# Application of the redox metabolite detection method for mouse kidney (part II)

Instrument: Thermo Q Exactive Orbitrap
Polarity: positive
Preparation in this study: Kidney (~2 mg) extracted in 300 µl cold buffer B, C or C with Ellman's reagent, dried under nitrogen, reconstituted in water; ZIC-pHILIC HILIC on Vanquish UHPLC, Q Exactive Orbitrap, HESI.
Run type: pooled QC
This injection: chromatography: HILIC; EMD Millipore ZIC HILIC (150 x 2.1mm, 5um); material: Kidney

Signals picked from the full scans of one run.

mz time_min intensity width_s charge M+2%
92.507 1.86 1.8e5 13 - -
85.397 1.86 1.6e5 12 - -
92.620 1.86 1.5e5 10 - -
344.261 1.86 1.5e5 9 - -
198.146 1.86 1.4e5 6 - -
468.389 1.86 1.4e5 12 - -
86.508 1.86 1.3e5 12 - -
85.061 1.86 1.2e5 10 - -
86.506 1.86 1.0e5 7 - -
87.398 1.88 2.4e5 25 - -
89.952 1.88 1.9e5 12 - -
738.541 1.88 1.3e5 13 - -
729.590 1.91 2.9e5 10 - -
678.470 1.91 2.5e5 12 - -
692.559 1.91 2.4e5 13 - -
81.394 1.91 1.8e5 15 - -
172.152 1.91 1.7e5 10 - -
539.163 1.91 1.3e5 10 - -
84.061 1.91 1.2e5 15 - -
731.606 1.93 3.8e5 34 - -
87.399 1.93 3.8e5 19 - -
77.950 1.93 3.6e5 20 - -
81.730 1.93 2.9e5 22 - -
84.619 1.93 2.9e5 23 - -
77.949 1.93 2.5e5 25 - -
747.574 1.93 2.5e5 22 - -
758.220 1.93 2.4e5 10 1 -
754.570 1.93 2.4e5 15 - -
718.538 1.93 1.9e5 16 - -
78.062 1.93 1.7e5 13 - -
81.393 1.93 1.7e5 17 - -
78.397 1.93 1.1e5 10 - -
650.438 1.96 3.8e5 13 - -
78.286 1.96 3.4e5 34 - -
428.021 1.96 3.4e5 9 - -
546.282 1.96 3.1e5 10 - -
78.285 1.96 2.4e5 26 - -
517.429 1.96 2.0e5 12 - -
312.229 1.96 1.8e5 7 - -
78.061 1.96 1.5e5 13 - -
